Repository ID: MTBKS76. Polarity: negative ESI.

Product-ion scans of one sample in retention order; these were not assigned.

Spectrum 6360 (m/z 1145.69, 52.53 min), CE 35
strong (>30%): 1098.69 1041.28
medium (5-30%): 1126.94 1099.48 1097.09 1081.76 1081.12 460.57
weak (<5%): 1076.32 1010.57 983.78 908.53 836.28 770.85

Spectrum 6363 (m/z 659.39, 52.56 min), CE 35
strong (>30%): 600.36 599.36
weak (<5%): 613.34

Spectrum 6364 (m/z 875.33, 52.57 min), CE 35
strong (>30%): 828.72 727.88
medium (5-30%): 710.04 668.24 625.90
weak (<5%): 827.32

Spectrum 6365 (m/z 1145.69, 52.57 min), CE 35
strong (>30%): 1098.78 1041.09
medium (5-30%): 1081.57 934.42
weak (<5%): 1125.45 1124.03 1071.34 1065.94 1055.50 1046.97 1041.83 925.12 852.23 801.05

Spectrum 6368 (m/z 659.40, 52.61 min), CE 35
strong (>30%): 600.32 599.32
weak (<5%): 591.91

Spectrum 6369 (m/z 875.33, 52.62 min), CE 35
strong (>30%): 828.78 727.79
medium (5-30%): 828.08 709.98 668.10
weak (<5%): 727.16 625.76

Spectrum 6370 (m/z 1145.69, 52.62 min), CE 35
strong (>30%): 1099.20 1098.21 1081.32 1041.17
medium (5-30%): 1113.11 1007.77 997.90 901.52 857.13
weak (<5%): 1127.40 1111.59 1084.92 1076.46 833.41

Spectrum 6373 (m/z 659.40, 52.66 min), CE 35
strong (>30%): 600.27 599.29

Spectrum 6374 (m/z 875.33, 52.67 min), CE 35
strong (>30%): 828.74 727.86
medium (5-30%): 828.13 710.06 668.20
weak (<5%): 728.69 625.79

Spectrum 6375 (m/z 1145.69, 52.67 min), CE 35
strong (>30%): 1098.75 1081.43 1041.27
medium (5-30%): 1099.81 1097.83 1096.79 1077.16
weak (<5%): 1124.04 1087.39 886.82 870.13 857.40 529.79

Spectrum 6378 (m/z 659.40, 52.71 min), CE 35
strong (>30%): 600.23 599.30
weak (<5%): 613.18 589.90

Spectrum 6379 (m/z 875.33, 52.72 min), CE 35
strong (>30%): 828.66 727.84
medium (5-30%): 710.08 668.20
weak (<5%): 709.44 625.81

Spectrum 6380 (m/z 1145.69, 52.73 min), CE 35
strong (>30%): 1041.17
medium (5-30%): 1125.55 1099.64 1098.83 1097.52 1081.41 1056.12 1020.57 881.66 857.18 567.08
weak (<5%): 1113.18 900.49 789.46

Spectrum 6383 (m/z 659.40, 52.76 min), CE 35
strong (>30%): 600.39 599.26
weak (<5%): 589.91

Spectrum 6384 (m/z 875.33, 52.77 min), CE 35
strong (>30%): 828.72 727.77
medium (5-30%): 710.00 668.18
weak (<5%): 625.91 625.30

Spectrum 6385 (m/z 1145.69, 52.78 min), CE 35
strong (>30%): 1098.93 1041.18
medium (5-30%): 1120.25 1099.79 1097.73 1081.39 1066.43 1010.57 909.00 890.79
weak (<5%): 991.43 942.52 922.74 854.00

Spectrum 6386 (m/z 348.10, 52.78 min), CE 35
strong (>30%): 303.99 290.84 206.99
medium (5-30%): 305.02
weak (<5%): 278.90 208.02

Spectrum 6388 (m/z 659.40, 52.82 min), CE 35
strong (>30%): 600.39 599.32
weak (<5%): 591.86 590.74

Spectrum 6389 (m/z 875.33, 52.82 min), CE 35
strong (>30%): 828.68 727.78
medium (5-30%): 710.01 668.03
weak (<5%): 827.19 625.93

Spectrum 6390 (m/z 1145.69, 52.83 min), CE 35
strong (>30%): 1099.05 1041.21
medium (5-30%): 1121.69 1098.11 1081.55 1052.82 1030.35 926.06 920.67 857.39
weak (<5%): 1069.45 966.23 750.90 706.67

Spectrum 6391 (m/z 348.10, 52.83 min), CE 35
strong (>30%): 304.02 290.84 207.00
medium (5-30%): 304.97
weak (<5%): 303.06 278.91 208.09

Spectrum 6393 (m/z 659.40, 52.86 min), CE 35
strong (>30%): 600.29 599.33

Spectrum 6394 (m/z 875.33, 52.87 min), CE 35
strong (>30%): 828.74 727.84
medium (5-30%): 709.99 668.16 625.66

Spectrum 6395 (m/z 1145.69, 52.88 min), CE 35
strong (>30%): 1041.33
medium (5-30%): 1111.42 1098.87 1097.95
weak (<5%): 1099.77 1081.54 1080.92 1078.58 1075.47 1052.65 1008.07 1005.45 997.99 795.47

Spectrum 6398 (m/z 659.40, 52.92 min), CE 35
strong (>30%): 600.27 599.29

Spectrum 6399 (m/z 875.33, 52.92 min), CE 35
strong (>30%): 828.70 727.77
medium (5-30%): 710.06 668.18
weak (<5%): 625.82

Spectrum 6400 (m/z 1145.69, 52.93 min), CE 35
strong (>30%): 1099.11 1098.26 1041.13
medium (5-30%): 1126.99 1100.14 1095.94 1081.39 1046.42 1039.84 1037.20 974.34 857.41 833.08 531.62

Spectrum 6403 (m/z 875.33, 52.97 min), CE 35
strong (>30%): 828.76 727.88
medium (5-30%): 709.99 668.12
weak (<5%): 827.49 625.85

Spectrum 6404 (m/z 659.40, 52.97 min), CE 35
strong (>30%): 600.24 599.27

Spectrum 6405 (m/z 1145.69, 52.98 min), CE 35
strong (>30%): 1099.06 1098.03 1041.42 1040.80
medium (5-30%): 1129.18 1124.01 1100.08 1081.61 1076.86 1053.42 1042.37 901.76 839.14 631.23

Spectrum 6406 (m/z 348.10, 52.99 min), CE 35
strong (>30%): 304.06 290.89 206.98
medium (5-30%): 305.11
weak (<5%): 278.90 208.04

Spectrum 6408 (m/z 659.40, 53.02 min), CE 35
strong (>30%): 600.29 599.31
weak (<5%): 613.38 589.77

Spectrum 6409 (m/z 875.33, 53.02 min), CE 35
strong (>30%): 828.67 727.87
medium (5-30%): 710.07 668.16
weak (<5%): 625.90

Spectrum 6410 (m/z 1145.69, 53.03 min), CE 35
strong (>30%): 1098.86 1041.20
medium (5-30%): 1097.53 1081.40 1074.97 1052.97 935.79 857.47
weak (<5%): 1119.77 1100.66 1079.68 1060.20 835.27 631.43

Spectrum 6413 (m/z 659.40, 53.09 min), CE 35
strong (>30%): 600.31 599.32

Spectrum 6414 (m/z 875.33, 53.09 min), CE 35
strong (>30%): 828.82 727.83
medium (5-30%): 828.21 709.98 668.12 625.77

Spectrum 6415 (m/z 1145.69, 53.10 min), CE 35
strong (>30%): 1098.72 1081.38 1041.35 1040.75
medium (5-30%): 1126.68 1107.57 1106.82 1099.38 1097.48 1082.50 1075.45 1020.97 868.32 785.25

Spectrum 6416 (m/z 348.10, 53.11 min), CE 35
strong (>30%): 304.01 290.85 206.94
medium (5-30%): 304.96
weak (<5%): 278.89 207.90

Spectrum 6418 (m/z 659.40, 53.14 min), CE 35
strong (>30%): 600.31 599.35
weak (<5%): 589.93

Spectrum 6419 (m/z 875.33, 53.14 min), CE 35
strong (>30%): 828.73 727.80
medium (5-30%): 710.03 668.22 625.67

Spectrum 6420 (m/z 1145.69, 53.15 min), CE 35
strong (>30%): 1098.41 1081.37 1041.32
medium (5-30%): 1099.21 1052.75 983.45 977.14 925.95 690.15
weak (<5%): 1096.06 1078.28 1072.11 977.89 919.40

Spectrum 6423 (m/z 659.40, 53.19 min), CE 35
strong (>30%): 600.31 599.34
weak (<5%): 612.97

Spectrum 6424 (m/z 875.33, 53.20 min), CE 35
strong (>30%): 828.79 727.85
medium (5-30%): 828.10 727.21 710.08 668.16 625.71

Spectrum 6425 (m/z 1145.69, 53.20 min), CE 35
strong (>30%): 1041.13
medium (5-30%): 1098.81 1097.31 1081.45 938.91
weak (<5%): 1121.47 1111.25 1077.42 1041.76 1015.63 900.94 862.40 828.43 703.95

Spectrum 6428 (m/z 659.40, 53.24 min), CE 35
strong (>30%): 600.33 599.30

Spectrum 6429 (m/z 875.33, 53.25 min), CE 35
strong (>30%): 828.72 727.84
medium (5-30%): 710.08 668.10 625.87
weak (<5%): 827.59

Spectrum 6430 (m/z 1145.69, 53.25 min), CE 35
strong (>30%): 1098.75 1041.24
medium (5-30%): 1132.93 1115.74 1099.67 1097.75 1086.41 1084.46 1081.42 1055.45 1008.46 920.75 857.28
weak (<5%): 1095.96

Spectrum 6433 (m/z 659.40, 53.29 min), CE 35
strong (>30%): 600.33 599.34
weak (<5%): 613.20 589.99

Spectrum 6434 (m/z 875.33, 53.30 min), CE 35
strong (>30%): 828.80 727.79
medium (5-30%): 828.14 710.03 668.12
weak (<5%): 625.82

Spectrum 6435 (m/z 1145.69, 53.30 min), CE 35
strong (>30%): 1098.96 1081.45 1041.37 1040.73
medium (5-30%): 1124.50 1098.35 1064.78 985.24 938.78 937.92 857.36 846.44 835.13 833.58

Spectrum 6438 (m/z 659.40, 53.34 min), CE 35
strong (>30%): 600.31 599.30

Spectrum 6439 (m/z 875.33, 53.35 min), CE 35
strong (>30%): 828.73 727.79
medium (5-30%): 828.07 710.08 668.10
weak (<5%): 625.82

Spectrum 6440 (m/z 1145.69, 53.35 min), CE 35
strong (>30%): 1041.30
medium (5-30%): 1099.03 1098.21 1081.54
weak (<5%): 1120.69 1006.70 991.47 931.07 926.36 909.46

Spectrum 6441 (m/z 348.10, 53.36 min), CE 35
strong (>30%): 303.99 290.85 207.03
medium (5-30%): 305.09 208.08
weak (<5%): 278.84

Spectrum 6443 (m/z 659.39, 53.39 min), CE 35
strong (>30%): 600.46 599.35

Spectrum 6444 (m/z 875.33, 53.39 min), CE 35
strong (>30%): 828.73 727.81
medium (5-30%): 710.07 668.15
weak (<5%): 625.85

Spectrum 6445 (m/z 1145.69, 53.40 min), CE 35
strong (>30%): 1098.89 1081.45 1041.14
medium (5-30%): 1125.78 1111.63 1097.56 1017.19 935.60 901.40 792.54
weak (<5%): 1046.97 1041.76 1040.08 1009.41

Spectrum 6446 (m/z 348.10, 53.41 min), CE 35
strong (>30%): 303.96 290.82 207.02
medium (5-30%): 304.95
weak (<5%): 278.86 208.07

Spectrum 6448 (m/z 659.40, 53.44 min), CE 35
strong (>30%): 600.35 599.28
weak (<5%): 592.03 590.68

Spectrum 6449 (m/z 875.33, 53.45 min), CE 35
strong (>30%): 828.68 727.92
medium (5-30%): 727.31 709.98 668.15
weak (<5%): 827.05 728.75 625.94

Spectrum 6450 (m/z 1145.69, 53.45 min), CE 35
strong (>30%): 1098.76 1081.41 1041.09
medium (5-30%): 1130.14 1099.40 1097.43 874.77
weak (<5%): 1120.94 1084.52 1062.24 1035.85 1033.95 991.01 872.21

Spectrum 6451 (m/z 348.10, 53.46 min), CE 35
strong (>30%): 304.00 290.86 206.99
medium (5-30%): 305.05
weak (<5%): 208.07

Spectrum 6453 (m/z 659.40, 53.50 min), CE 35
strong (>30%): 600.30 599.31

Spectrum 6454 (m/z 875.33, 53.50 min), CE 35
strong (>30%): 828.68 727.74
medium (5-30%): 710.04 668.19
weak (<5%): 728.61 625.88

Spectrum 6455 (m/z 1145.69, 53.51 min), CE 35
strong (>30%): 1041.39 1040.74
medium (5-30%): 1133.19 1098.83 1097.82 1081.50 1052.09 988.37 857.35 852.35
weak (<5%): 1099.51 1090.37 1070.65 854.69

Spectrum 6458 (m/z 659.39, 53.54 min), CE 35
strong (>30%): 600.28 599.26
weak (<5%): 589.87

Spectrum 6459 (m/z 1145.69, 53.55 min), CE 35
strong (>30%): 1098.87 1041.33
medium (5-30%): 1099.94 1097.58 1081.22 857.19 631.05
weak (<5%): 1125.51 1076.62 1052.50 1000.56 990.07 982.57 971.37

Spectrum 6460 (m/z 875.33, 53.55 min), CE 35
strong (>30%): 828.73 727.84
medium (5-30%): 727.19 709.97 668.19
weak (<5%): 827.24 728.77 625.73

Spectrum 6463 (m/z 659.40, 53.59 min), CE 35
strong (>30%): 599.35
medium (5-30%): 600.43
weak (<5%): 613.32 590.02

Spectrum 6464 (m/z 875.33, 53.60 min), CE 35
strong (>30%): 828.75 727.81
medium (5-30%): 828.15 709.97 668.25
weak (<5%): 625.60

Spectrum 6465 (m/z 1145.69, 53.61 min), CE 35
strong (>30%): 1098.93 1041.17
medium (5-30%): 1130.81 1081.52 1075.13
weak (<5%): 1126.36 1113.59 1089.15 1080.91 1053.61 1051.59 1046.23 871.53 857.45

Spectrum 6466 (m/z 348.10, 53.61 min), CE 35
strong (>30%): 304.05 290.87 207.01
medium (5-30%): 305.07
weak (<5%): 278.86 208.09

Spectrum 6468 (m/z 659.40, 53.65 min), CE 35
strong (>30%): 600.35 599.36
weak (<5%): 589.86

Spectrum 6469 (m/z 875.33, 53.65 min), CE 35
strong (>30%): 828.78 727.85
medium (5-30%): 828.18 709.97 668.17 625.85

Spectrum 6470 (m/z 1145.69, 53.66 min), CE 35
strong (>30%): 1098.75 1081.45 1041.29
medium (5-30%): 1047.64 991.76 857.50 762.01
weak (<5%): 1128.58 1125.36 1108.31 1010.26 977.31 966.20 530.97

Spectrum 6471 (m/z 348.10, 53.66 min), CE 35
strong (>30%): 304.05 290.83 207.01
weak (<5%): 305.18 278.89 208.11

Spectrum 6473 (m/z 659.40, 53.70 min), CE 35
strong (>30%): 600.26 599.30
weak (<5%): 589.92

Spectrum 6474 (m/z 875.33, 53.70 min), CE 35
strong (>30%): 828.75 727.81
medium (5-30%): 709.97 668.23 625.71
weak (<5%): 827.48

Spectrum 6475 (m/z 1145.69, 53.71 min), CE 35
strong (>30%): 1098.74 1081.31 1041.50 1040.84
medium (5-30%): 1128.63 1102.23 1097.04 1061.52 1060.72 1051.55 1005.64 857.34 710.03 597.20

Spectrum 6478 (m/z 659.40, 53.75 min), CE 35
strong (>30%): 600.37 599.32
weak (<5%): 613.32

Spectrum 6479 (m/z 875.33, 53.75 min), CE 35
strong (>30%): 828.71 727.84
medium (5-30%): 727.21 709.98 668.14 625.73

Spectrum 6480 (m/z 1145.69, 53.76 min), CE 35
strong (>30%): 1098.55 1041.12
medium (5-30%): 1128.79 1123.83 1101.12 1085.31 1081.32 1074.91 1050.60 1041.74 1007.56 1003.99 899.65 857.52

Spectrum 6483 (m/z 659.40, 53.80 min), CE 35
strong (>30%): 600.40 599.27
weak (<5%): 613.23 589.76

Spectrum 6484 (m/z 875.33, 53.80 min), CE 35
strong (>30%): 828.65 727.80
medium (5-30%): 709.97 668.13
weak (<5%): 625.86

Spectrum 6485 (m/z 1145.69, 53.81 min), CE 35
strong (>30%): 1098.95 1081.45 1041.43 1040.76
medium (5-30%): 1112.57 1100.30 1097.80 1096.85 1076.00 1051.71 937.76 920.95 900.36 885.42

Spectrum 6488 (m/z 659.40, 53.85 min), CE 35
strong (>30%): 600.26 599.27
weak (<5%): 589.86

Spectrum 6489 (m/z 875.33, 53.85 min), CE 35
strong (>30%): 828.75 727.86
medium (5-30%): 827.92 709.96 668.19
weak (<5%): 625.82

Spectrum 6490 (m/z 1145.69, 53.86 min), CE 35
strong (>30%): 1128.51 1098.68 1081.45 1041.55 1040.86
medium (5-30%): 1123.79 1099.31 1097.11 1069.16 1062.39 1007.86 940.02 857.30 744.93

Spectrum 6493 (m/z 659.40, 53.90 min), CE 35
strong (>30%): 600.44 599.32
weak (<5%): 590.01

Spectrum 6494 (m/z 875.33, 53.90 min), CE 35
strong (>30%): 828.80 727.77
medium (5-30%): 828.16 710.01 668.08
weak (<5%): 625.83

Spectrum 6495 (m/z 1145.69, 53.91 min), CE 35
strong (>30%): 1098.51 1081.34 1041.12
medium (5-30%): 1127.49 1126.45 1111.04 1100.45 1099.27 1096.98 1027.13 824.19
weak (<5%): 1107.72 998.29 860.18
